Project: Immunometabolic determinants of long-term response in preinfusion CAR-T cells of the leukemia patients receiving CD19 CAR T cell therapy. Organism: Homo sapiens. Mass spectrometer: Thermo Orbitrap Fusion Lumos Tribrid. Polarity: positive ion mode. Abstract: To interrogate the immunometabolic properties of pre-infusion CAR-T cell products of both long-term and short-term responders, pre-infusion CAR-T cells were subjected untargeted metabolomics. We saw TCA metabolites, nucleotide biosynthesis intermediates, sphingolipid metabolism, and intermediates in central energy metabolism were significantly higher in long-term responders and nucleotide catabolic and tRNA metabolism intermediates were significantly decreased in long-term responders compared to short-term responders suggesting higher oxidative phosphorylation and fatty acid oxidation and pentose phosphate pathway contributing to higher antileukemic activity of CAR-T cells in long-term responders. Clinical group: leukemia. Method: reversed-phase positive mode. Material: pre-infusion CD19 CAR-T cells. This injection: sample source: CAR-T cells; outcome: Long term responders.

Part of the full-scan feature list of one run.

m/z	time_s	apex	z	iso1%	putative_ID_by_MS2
141.959	3	2.3e7	1	3
113.964	3	1.7e7	1	2
130.966	3	2.1e6	-	-
158.961	3	1.1e7	-	-
182.985	3	4.6e6	1	5
159.969	3	4.6e6	-	-
128.951	3	3.3e6	-	-
158.003	3	2.8e6	-	-
186.956	3	2.6e6	-	-
124.052	16	2.0e6	-	-
445.120	17	1.8e6	-	-
143.082	26	1.8e6	-	-	C6H11N2O2+
118.086	32	1.7e6	-	-
124.052	32	2.4e6	-	-
123.055	32	2.2e6	1	9	C6H7N2O+
136.062	34	7.8e6	-	-
159.113	34	1.8e6	-	-
118.086	36	1.8e6	-	-
268.246	38	2.1e6	-	-
136.062	41	7.2e6	-	-
124.052	42	2.4e6	1	8
372.102	43	1.9e7	-	-
223.064	44	9.8e6	-	-
105.003	45	5.2e6	-	-
111.009	46	2.6e6	1	9
129.020	47	5.3e6	1	9
125.986	47	3.0e6	1	4
146.030	47	2.3e6	-	-
111.010	48	3.2e6	1	8
128.019	48	4.7e7	1	3
110.009	48	2.3e7	1	3
151.035	48	9.1e6	1	3
105.003	48	9.0e6	1	1
132.998	48	6.2e6	1	12
129.020	48	6.1e6	-	-
218.984	48	2.7e6	1	26
200.973	48	2.7e6	-	-
131.118	48	2.7e6	-	-	C6H15N2O+
156.014	48	1.9e6	1	12
111.009	49	3.0e6	-	-
272.944	52	8.0e6	1	11
408.919	52	6.0e6	1	15
680.869	52	4.4e6	1	18
340.932	52	4.1e6	1	16
544.894	52	4.0e6	1	19
748.856	52	4.0e6	-	-
476.907	52	4.0e6	1	20
612.882	52	3.9e6	1	23
204.957	52	3.5e6	-	-
816.844	52	3.5e6	1	29
288.922	52	2.4e6	-	-
884.831	52	3.0e6	-	-
952.819	52	2.0e6	1	33
1070.787	54	2.8e6	-	-
1138.775	54	2.1e6	-	-
1315.250	54	1.7e6	2	89
702.864	55	9.2e7	1	12
770.851	55	8.8e7	1	12
838.838	55	8.3e7	1	14
634.876	55	8.0e7	1	9
906.826	55	5.9e7	1	14
974.813	55	4.0e7	1	14
1042.800	55	2.6e7	1	18
668.870	55	2.4e7	1	11
804.845	55	2.3e7	1	10
736.858	55	2.3e7	1	12
393.083	55	2.0e7	1	30
940.819	55	1.8e7	1	17
872.832	55	1.8e7	1	18
600.883	55	1.4e7	-	-
1110.787	55	1.4e7	1	17
1008.806	55	1.4e7	-	-
676.858	55	1.3e7	1	16
744.845	55	1.2e7	1	20
710.851	55	1.1e7	1	17
778.838	55	1.1e7	1	20
1178.774	55	1.1e7	1	20
846.825	55	1.1e7	1	20
1076.793	55	1.1e7	1	24
812.832	55	1.0e7	1	26
880.820	55	9.9e6	1	23
854.812	55	9.8e6	1	19
642.863	55	9.7e6	1	12
914.813	55	8.6e6	1	22
1144.780	55	8.5e6	-	-
1246.762	55	8.4e6	1	24
948.807	55	7.7e6	1	20
1212.767	55	7.0e6	1	19
1016.794	55	6.9e6	1	21
608.872	55	6.7e6	-	-
982.800	55	6.2e6	1	25
1314.749	55	6.0e6	1	26
737.359	55	6.0e6	-	-
941.321	55	5.8e6	-	-
1050.787	55	5.7e6	-	-
873.334	55	5.6e6	2	58
703.366	55	5.5e6	-	-
805.347	55	5.4e6	-	-
990.787	55	5.3e6	1	24
1043.302	55	5.3e6	2	88
907.327	55	5.3e6	2	155
771.353	55	5.3e6	-	-
839.340	55	5.2e6	-	-
669.372	55	5.2e6	2	51
1009.308	55	5.0e6	-	-
1084.781	55	4.9e6	-	-
975.315	55	4.7e6	2	122
1280.754	55	4.6e6	-	-
1118.774	55	4.3e6	-	-
1058.774	55	4.2e6	1	28
1152.768	55	4.1e6	1	26
1382.736	55	4.1e6	-	-
635.378	55	4.0e6	-	-
1077.295	55	3.9e6	-	-
1111.289	55	3.7e6	2	68
1348.741	55	3.4e6	-	-
1186.761	55	3.2e6	-	-
711.353	55	3.1e6	2	63
1254.749	55	3.1e6	-	-
779.340	55	3.0e6	2	70
745.346	55	3.0e6	2	80
813.334	55	3.0e6	2	89
684.844	55	2.9e6	-	-
1126.762	55	2.9e6	-	-
1220.756	55	2.9e6	-	-
1322.736	55	2.9e6	-	-
752.832	55	2.8e6	-	-
1179.276	55	2.8e6	2	77
1020.138	55	2.7e6	-	-
1002.801	55	2.7e6	-	-
881.321	55	2.7e6	2	87
847.327	55	2.6e6	2	79
1213.270	55	2.6e6	-	-
820.819	55	2.6e6	-	-
915.315	55	2.6e6	2	72
1247.264	55	2.5e6	2	80
983.302	55	2.4e6	2	63
1116.112	55	2.4e6	-	-
1025.462	55	2.3e6	-	-
677.359	55	2.3e6	2	85
1048.125	55	2.3e6	-	-
1017.296	55	2.3e6	2	63
1093.449	55	2.3e6	-	-
1356.730	55	2.2e6	-	-
949.308	55	2.2e6	2	72
1288.742	55	2.2e6	-	-
1051.289	55	2.2e6	-	-
997.475	55	2.1e6	-	-
1416.729	55	2.1e6	-	-
1065.463	55	2.1e6	3	107
1088.124	55	2.1e6	-	-
540.889	55	1.9e6	-	-
956.795	55	1.9e6	-	-
1085.282	55	1.8e6	-	-
1133.450	55	1.8e6	-	-
1349.243	55	1.7e6	-	-
1156.113	55	1.7e6	-	-
1228.741	55	1.7e6	1	68
1024.781	55	1.7e6	-	-
226.952	55	2.5e8	1	3
430.914	55	1.2e8	1	7
566.889	55	7.5e7	1	9
362.926	55	7.1e7	1	6
498.901	55	7.0e7	1	8
158.964	55	4.0e7	1	2
242.926	55	2.3e7	-	-
294.939	55	1.8e7	1	4
446.888	55	1.6e7	-	-
718.838	55	1.2e7	1	16
786.825	55	1.0e7	1	19
514.875	55	9.3e6	-	-
650.850	55	9.2e6	-	-
378.900	55	9.2e6	-	-
582.863	55	9.1e6	-	-
922.800	55	8.0e6	1	20
310.913	55	4.1e6	-	-
574.876	55	3.3e6	-	-
601.385	55	2.8e6	-	-
888.806	55	2.3e6	-	-
244.924	55	1.8e6	-	-
594.837	56	2.0e7	-	-
662.824	56	2.0e7	-	-
526.849	56	1.5e7	-	-
504.867	56	1.3e7	-	-
458.862	56	9.9e6	-	-
572.855	56	6.6e6	-	-
656.838	56	4.8e6	-	-
697.850	56	4.0e6	-	-
178.282	56	3.0e6	-	-
731.844	56	2.9e6	-	-
969.799	56	2.8e6	-	-
833.824	56	2.6e6	-	-
867.818	56	2.5e6	-	-
799.831	56	2.4e6	-	-
739.830	56	2.1e6	-	-
174.938	56	2.0e6	-	-
1003.791	56	1.8e6	-	-
692.835	56	2.1e7	-	-
624.847	56	2.1e7	-	-
322.887	56	1.9e7	-	-
